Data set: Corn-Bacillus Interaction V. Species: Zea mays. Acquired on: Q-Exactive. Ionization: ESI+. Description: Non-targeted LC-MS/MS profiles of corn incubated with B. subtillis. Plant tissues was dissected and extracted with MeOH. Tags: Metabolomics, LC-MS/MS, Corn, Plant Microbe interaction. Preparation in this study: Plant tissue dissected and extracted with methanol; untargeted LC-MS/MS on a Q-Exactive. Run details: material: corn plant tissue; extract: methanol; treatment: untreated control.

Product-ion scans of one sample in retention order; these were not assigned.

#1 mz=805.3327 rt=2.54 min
**very strong [over 60%]** 162.0551; 204.1021
**strong [25 to 60%]** 147.0441; 163.0391; 190.0499; 805.3292
**medium [5 to 25%]** 109.0286; 203.1180; 205.1056; 208.0604; 220.0970; 274.1912; 292.2015; 454.2338

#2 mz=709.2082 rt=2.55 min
**very strong [over 60%]** 162.0551
**strong [25 to 60%]** 190.0499; 208.0606
**medium [5 to 25%]** 109.0285; 127.0392; 163.0586; 178.0526; 191.0533; 209.0639; 334.0920; 352.1033
**weak [up to 5%]** 177.0548; 270.0762; 316.0817

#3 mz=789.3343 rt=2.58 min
**very strong [over 60%]** 147.0441
**strong [25 to 60%]** 162.0551; 204.1021; 789.3347
**medium [5 to 25%]** 119.0492; 148.0474; 190.0499; 203.1178; 205.1056; 274.1910; 292.2015; 438.2388
**weak [up to 5%]** 275.1731; 643.2978

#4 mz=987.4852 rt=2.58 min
**very strong [over 60%]** 490.2313; 520.2418
**strong [25 to 60%]** 491.2345; 521.2449
**weak [up to 5%]** 344.1943; 492.2355; 522.2484

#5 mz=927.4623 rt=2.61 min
**very strong [over 60%]** 460.2208
**strong [25 to 60%]** 461.2237; 490.2314
**medium [5 to 25%]** 147.0441; 162.0553; 190.0528; 491.2353; 520.2430
**weak [up to 5%]** 109.0301; 177.0573; 207.0680; 208.0643; 462.2350; 521.2581

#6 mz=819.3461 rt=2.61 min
**very strong [over 60%]** 147.0441; 162.0550; 177.0548; 234.1125
**strong [25 to 60%]** 204.1023; 468.2491; 819.3492
**medium [5 to 25%]** 145.0285; 190.0499; 208.0607; 292.2008; 322.2177; 520.2442; 521.2432

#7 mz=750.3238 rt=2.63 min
**very strong [over 60%]** 147.0441; 177.0547; 204.1021
**strong [25 to 60%]** 121.0285; 750.3242
**medium [5 to 25%]** 145.0284; 151.0391; 162.0551; 178.0582; 203.1182; 205.1055; 274.1915; 292.2016; 468.2502

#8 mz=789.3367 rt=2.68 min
**very strong [over 60%]** 146.0601; 147.0441; 204.1020; 789.3333
**strong [25 to 60%]** 162.0550; 163.0390; 174.0550
**medium [5 to 25%]** 190.0498; 203.1178; 220.1004; 274.1909; 292.2013; 454.2344; 643.2995

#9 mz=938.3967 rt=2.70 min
**very strong [over 60%]** 147.0442; 177.0548
**strong [25 to 60%]** 146.0600; 162.0551; 204.1020
**medium [5 to 25%]** 109.0285; 127.0388; 145.0302; 163.0389; 174.0574; 190.0499; 192.0654; 292.2010; 938.3998

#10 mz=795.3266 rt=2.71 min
**very strong [over 60%]** 795.3228
**strong [25 to 60%]** 162.0551; 177.0547; 460.2204
**medium [5 to 25%]** 145.0286; 146.0603; 147.0444; 163.0388; 178.0582; 190.0503; 204.1021; 207.0685; 234.1128; 461.2242

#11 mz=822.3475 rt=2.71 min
**very strong [over 60%]** 177.0547
**strong [25 to 60%]** 145.0287; 147.0442; 163.0391; 204.1022; 207.0653; 234.1125; 822.3462
**medium [5 to 25%]** 146.0602; 162.0550; 175.0390; 178.0607; 220.0970; 292.2014

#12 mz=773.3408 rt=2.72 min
**very strong [over 60%]** 147.0441
**strong [25 to 60%]** 204.1021; 773.3394
**medium [5 to 25%]** 119.0492; 146.0601; 148.0474; 174.0551; 203.1178; 205.1056; 274.1910; 292.2014; 438.2384; 627.3024
**weak [up to 5%]** 275.1728

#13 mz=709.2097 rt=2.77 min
**very strong [over 60%]** 146.0601
**strong [25 to 60%]** 174.0551; 192.0655
**medium [5 to 25%]** 109.0285; 127.0390; 147.0445; 147.0635; 162.0550; 166.0500; 175.0607; 177.0545; 194.0449; 318.0970; 336.1071

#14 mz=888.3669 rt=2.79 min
**very strong [over 60%]** 162.0550
**strong [25 to 60%]** 190.0498
**medium [5 to 25%]** 109.0285; 127.0405; 146.0602; 147.0438; 163.0586; 175.0410; 177.0549; 207.0653; 208.0603; 316.0830; 334.0973; 520.2522

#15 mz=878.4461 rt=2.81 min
**very strong [over 60%]** 162.0550; 177.0547; 204.1022
**strong [25 to 60%]** 145.0284; 147.0442; 190.0496; 213.1272; 231.1380
**medium [5 to 25%]** 146.0600; 208.0607; 292.2068; 468.2494; 860.4315; 861.4355

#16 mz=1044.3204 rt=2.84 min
**very strong [over 60%]** 162.0550
**strong [25 to 60%]** 146.0601; 190.0499
**medium [5 to 25%]** 109.0285; 124.0407; 127.0390; 147.0440; 163.0588; 174.0550; 177.0548; 192.0655; 208.0606; 268.0857; 316.0808

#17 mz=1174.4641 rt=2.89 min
**very strong [over 60%]** 177.0547
**strong [25 to 60%]** 145.0284; 234.1126
**medium [5 to 25%]** 117.0334; 146.0600; 147.0441; 162.0550; 178.0580; 190.0502; 207.0682; 322.2126; 836.3553; 837.3527
**weak [up to 5%]** 109.0297

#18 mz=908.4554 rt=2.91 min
**very strong [over 60%]** 162.0550; 177.0546
**strong [25 to 60%]** 190.0498; 234.1122
**medium [5 to 25%]** 109.0286; 145.0286; 146.0600; 147.0459; 178.0604; 207.0679; 208.0609; 213.1272; 322.2179; 498.2667

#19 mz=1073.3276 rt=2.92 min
**very strong [over 60%]** 162.0550
**strong [25 to 60%]** 146.0600; 190.0498
**medium [5 to 25%]** 109.0284; 127.0404; 147.0440; 163.0585; 174.0549; 175.0413; 177.0552; 204.1020; 207.0656; 208.0602; 316.0820

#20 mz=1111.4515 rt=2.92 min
**very strong [over 60%]** 147.0441
**strong [25 to 60%]** 146.0600; 162.0549; 177.0548; 204.1020
**medium [5 to 25%]** 109.0296; 119.0491; 145.0281; 148.0479; 163.0605; 174.0553; 190.0500; 207.0658; 208.0640

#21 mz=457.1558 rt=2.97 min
**very strong [over 60%]** 232.0709
**medium [5 to 25%]** 86.0966; 120.0823; 177.0574; 233.0748; 234.0898
**weak [up to 5%]** 81.0343; 102.0921; 147.0453; 217.0501; 233.1667; 363.2131; 388.7611; 426.1350

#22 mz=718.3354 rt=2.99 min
**very strong [over 60%]** 147.0441
**strong [25 to 60%]** 204.1021; 718.3335
**medium [5 to 25%]** 119.0492; 148.0475; 162.0551; 203.1178; 274.1910; 292.2015; 438.2387; 572.2963
**weak [up to 5%]** 177.0547; 205.1055; 218.1180

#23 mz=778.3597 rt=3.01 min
**very strong [over 60%]** 177.0548
**strong [25 to 60%]** 162.0550; 234.1126
**medium [5 to 25%]** 119.0492; 145.0304; 146.0601; 147.0461; 178.0583; 190.0500; 208.0606; 304.2065; 322.2122; 498.2617; 778.3553

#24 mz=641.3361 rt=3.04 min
**very strong [over 60%]** 147.0441; 204.1022
**strong [25 to 60%]** 162.0574; 275.1752; 641.3349
**medium [5 to 25%]** 109.0298; 129.1404; 146.0602; 177.0548; 203.1215; 205.1058; 276.1830; 495.2983; 538.6357

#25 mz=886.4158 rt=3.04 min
**very strong [over 60%]** 146.0601; 162.0551
**strong [25 to 60%]** 190.0497; 330.1447
**medium [5 to 25%]** 109.0284; 127.0390; 147.0445; 157.0973; 174.0552; 175.0414; 177.0547; 207.0683; 208.0642; 259.1443

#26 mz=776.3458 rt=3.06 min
**very strong [over 60%]** 147.0441
**strong [25 to 60%]** 177.0547; 204.1021; 450.2386
**medium [5 to 25%]** 145.0283; 146.0603; 148.0478; 162.0553; 247.1443; 275.1749; 451.2421; 468.2489; 630.3026; 631.3053

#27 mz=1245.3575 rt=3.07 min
**very strong [over 60%]** 162.0550
**strong [25 to 60%]** 146.0601; 190.0500
**medium [5 to 25%]** 109.0298; 127.0390; 163.0587; 174.0576; 177.0547; 192.0681; 207.0658; 208.0606; 270.0804; 316.0816; 334.0926

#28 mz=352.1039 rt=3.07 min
**very strong [over 60%]** 162.0550
**medium [5 to 25%]** 127.0406; 163.0582; 177.0548; 190.0499; 208.0607; 230.1399
**weak [up to 5%]** 81.0341; 99.0450; 109.0298; 191.0556

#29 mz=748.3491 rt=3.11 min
**very strong [over 60%]** 177.0547
**strong [25 to 60%]** 119.0492; 146.0601; 147.0442; 162.0550; 204.1022; 234.1127; 748.3455
**medium [5 to 25%]** 109.0287; 145.0303; 178.0585; 190.0503; 207.0652; 602.3090

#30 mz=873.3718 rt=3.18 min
**very strong [over 60%]** 433.1736; 463.1842
**strong [25 to 60%]** 146.0601; 162.0551; 434.1768; 464.1874
**medium [5 to 25%]** 109.0285; 127.0392; 174.0553; 177.0548; 190.0500; 192.0658; 207.0659; 208.0643

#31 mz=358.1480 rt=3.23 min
**very strong [over 60%]** 311.1459
**strong [25 to 60%]** 255.0836
**medium [5 to 25%]** 86.0970; 106.0662; 127.0401; 155.0340; 177.0571; 211.0577; 312.1510; 313.1287
**weak [up to 5%]** 85.0293; 145.0507; 155.0711; 256.0910

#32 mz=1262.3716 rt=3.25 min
**very strong [over 60%]** 162.0551
**strong [25 to 60%]** 146.0602; 190.0498; 207.0654
**medium [5 to 25%]** 81.0345; 109.0286; 127.0391; 163.0587; 174.0551; 175.0414; 177.0549; 192.0654; 208.0638; 316.0815

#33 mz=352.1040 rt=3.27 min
**very strong [over 60%]** 162.0551
**medium [5 to 25%]** 163.0587; 190.0501; 208.0603; 230.1404
**weak [up to 5%]** 81.0342; 97.0294; 109.0289; 127.0403; 146.0615; 191.0722

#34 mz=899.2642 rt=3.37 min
**very strong [over 60%]** 146.0601; 162.0549; 207.0652
**strong [25 to 60%]** 174.0551; 177.0548; 192.0660
**medium [5 to 25%]** 109.0284; 127.0390; 145.0302; 147.0440; 175.0414; 190.0500; 208.0656; 300.0905

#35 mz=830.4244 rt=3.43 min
**very strong [over 60%]** 147.0442; 204.1021; 213.1275
**strong [25 to 60%]** 812.4120; 813.4152
**medium [5 to 25%]** 119.0493; 148.0476; 203.1179; 205.1056; 214.1309; 274.1912; 275.1731; 292.2016; 438.2390

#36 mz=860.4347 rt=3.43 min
**very strong [over 60%]** 177.0548; 204.1021; 213.1275
**strong [25 to 60%]** 145.0286; 292.2016; 468.2495; 842.4231; 843.4257
**medium [5 to 25%]** 147.0441; 214.1311; 274.1909; 275.1739; 322.2125; 469.2535

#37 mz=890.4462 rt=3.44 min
**very strong [over 60%]** 177.0547
**strong [25 to 60%]** 145.0284; 213.1275; 234.1125; 322.2122; 498.2598
**medium [5 to 25%]** 146.0600; 162.0550; 214.1310; 304.2016; 305.1907; 872.4332; 873.4350; 874.4483

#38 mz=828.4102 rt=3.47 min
**very strong [over 60%]** 147.0441
**strong [25 to 60%]** 204.1021; 810.3970
**medium [5 to 25%]** 119.0493; 146.0600; 162.0551; 177.0546; 207.0656; 211.1121; 213.1274; 218.1180; 292.2018; 811.4003; 812.4113

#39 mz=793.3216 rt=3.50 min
**very strong [over 60%]** 177.0547
**strong [25 to 60%]** 279.1701
**medium [5 to 25%]** 145.0285; 146.0621; 147.0462; 162.0551; 178.0583; 280.1783; 455.2184
**weak [up to 5%]** 109.0293; 174.0570; 207.0678; 208.0623; 456.2291

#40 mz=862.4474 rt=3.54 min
**very strong [over 60%]** 177.0546
**strong [25 to 60%]** 109.0286; 147.0460; 162.0552; 213.1271; 234.1127; 843.4208; 844.4310
**medium [5 to 25%]** 127.0405; 145.0288; 146.0605; 204.1019; 207.0684; 214.1320

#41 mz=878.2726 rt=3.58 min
**very strong [over 60%]** 109.0285
**strong [25 to 60%]** 127.0389; 162.0573; 177.0546
**medium [5 to 25%]** 81.0344; 139.0405; 146.0619; 169.0497; 190.0525; 205.0504; 207.0684; 229.0740; 323.0957; 340.0992

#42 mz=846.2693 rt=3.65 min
**very strong [over 60%]** 162.0551
**strong [25 to 60%]** 130.0652; 190.0528; 208.0638
**medium [5 to 25%]** 109.0298; 127.0406; 146.0619; 147.0461; 163.0606; 172.0781; 177.0549; 205.0503
**weak [up to 5%]** 131.0697; 208.0426

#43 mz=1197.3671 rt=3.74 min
**very strong [over 60%]** 162.0551
**strong [25 to 60%]** 146.0602; 177.0573; 190.0500
**medium [5 to 25%]** 109.0297; 127.0402; 145.0299; 147.0459; 163.0603; 174.0565; 192.0681; 207.0679; 208.0637; 316.0862

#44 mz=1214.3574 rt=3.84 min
**very strong [over 60%]** 162.0552; 177.0549; 207.0654
**strong [25 to 60%]** 146.0599; 190.0500
**medium [5 to 25%]** 109.0295; 127.0402; 130.0663; 145.0304; 147.0461; 175.0398; 192.0685; 208.0644; 316.0857

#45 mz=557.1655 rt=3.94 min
**very strong [over 60%]** 177.0546
**strong [25 to 60%]** 145.0303
**medium [5 to 25%]** 140.0682; 169.0495; 178.0581
**weak [up to 5%]** 109.0291; 117.0347; 117.0558; 146.0333

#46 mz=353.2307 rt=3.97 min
**very strong [over 60%]** 353.2298
**strong [25 to 60%]** 230.1403
**medium [5 to 25%]** 308.9040
**weak [up to 5%]** 80.9485; 81.0707; 84.9604; 124.0877; 148.0878; 195.1047; 218.8702; 231.1454; 248.9027

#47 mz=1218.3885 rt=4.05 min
**very strong [over 60%]** 177.0547
**medium [5 to 25%]** 109.0285; 127.0390; 145.0285; 169.0497; 178.0582
**weak [up to 5%]** 81.0344; 117.0348; 162.0571; 177.0334; 285.0799; 303.0913; 321.1032; 345.1024

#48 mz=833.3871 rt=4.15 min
**very strong [over 60%]** 177.0548
**strong [25 to 60%]** 213.1272; 265.1551; 441.2121; 575.5017
**medium [5 to 25%]** 95.0864; 145.0303; 178.0602; 214.1334; 384.6961; 433.9874; 442.2113; 699.5567; 734.3902

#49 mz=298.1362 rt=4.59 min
**very strong [over 60%]** 133.0649
**medium [5 to 25%]** 134.0682
**weak [up to 5%]** 105.0699; 111.0442; 123.0804

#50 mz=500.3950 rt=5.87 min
**very strong [over 60%]** 223.0967; 241.1071
**medium [5 to 25%]** 131.0858; 137.0598; 149.0982; 167.1073; 177.0912; 195.1017; 205.0860; 224.1000; 242.1104
**weak [up to 5%]** 223.0762; 241.0838; 447.3543

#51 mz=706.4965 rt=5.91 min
**very strong [over 60%]** 495.2660
**strong [25 to 60%]** 383.1408; 439.2034; 496.2690; 551.3284; 607.3914; 663.4540
**medium [5 to 25%]** 327.0779; 384.1442; 440.2067; 552.3317; 576.5072; 608.3947; 664.4573

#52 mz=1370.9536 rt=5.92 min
**very strong [over 60%]** 495.2661; 663.4540
**strong [25 to 60%]** 439.2033; 496.2691; 551.3287; 607.3912; 664.4576
**medium [5 to 25%]** 327.0776; 383.1409; 440.2068; 552.3318; 608.3947; 708.5125
**weak [up to 5%]** 384.1443

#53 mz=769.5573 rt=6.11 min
**very strong [over 60%]** 334.1646; 352.1757
**strong [25 to 60%]** 288.1590
**medium [5 to 25%]** 195.0029; 242.1537; 243.1414; 260.1643; 270.1483; 289.1678; 306.1691; 316.1540; 335.1679; 353.1794; 408.2381

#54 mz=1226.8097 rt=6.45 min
**very strong [over 60%]** 259.1691
**medium [5 to 25%]** 203.1066; 219.1746; 259.1437; 260.1724
**weak [up to 5%]** 219.1017

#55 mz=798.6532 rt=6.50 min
**very strong [over 60%]** 262.2527
**medium [5 to 25%]** 250.2527; 263.2563; 280.2631; 600.5734; 601.5735; 618.5808
**weak [up to 5%]** 81.0701; 93.0700; 94.0652; 95.0856; 107.0856; 121.1011; 245.2266

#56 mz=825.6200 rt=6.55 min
**very strong [over 60%]** 262.2528; 334.1647; 352.1758
**strong [25 to 60%]** 288.1591; 306.1694
**medium [5 to 25%]** 242.1539; 260.1647; 263.2573; 270.1487; 316.1545; 335.1681; 353.1793; 628.6046; 646.6139

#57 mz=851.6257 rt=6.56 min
**very strong [over 60%]** 352.1761; 851.6159
**strong [25 to 60%]** 334.1644
**medium [5 to 25%]** 242.1583; 270.1508; 288.1639; 306.1753
**weak [up to 5%]** 316.1587; 335.1736; 344.1542; 353.1833; 390.1616; 408.1713; 447.3507

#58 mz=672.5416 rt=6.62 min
**very strong [over 60%]** 213.0758
**medium [5 to 25%]** 81.0709; 95.0866; 139.0766; 167.0722; 185.0833; 195.0681; 214.0793; 545.4686; 575.5151
**weak [up to 5%]** 93.0705; 123.0816; 133.1022; 391.2509

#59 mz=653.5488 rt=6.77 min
**very strong [over 60%]** 264.1228; 282.1331
**strong [25 to 60%]** 190.1226; 192.1383
**medium [5 to 25%]** 107.0491; 150.0912; 163.1118; 165.1277; 193.1416; 218.1178; 236.1281; 265.1262; 283.1365; 447.3466

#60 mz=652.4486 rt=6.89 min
**very strong [over 60%]** 282.1333; 439.2034; 495.2661; 551.3292
**strong [25 to 60%]** 192.1387; 264.1230; 383.1400; 496.2695; 552.3322; 607.3920; 608.3961
**medium [5 to 25%]** 262.1114; 327.0835; 440.2070
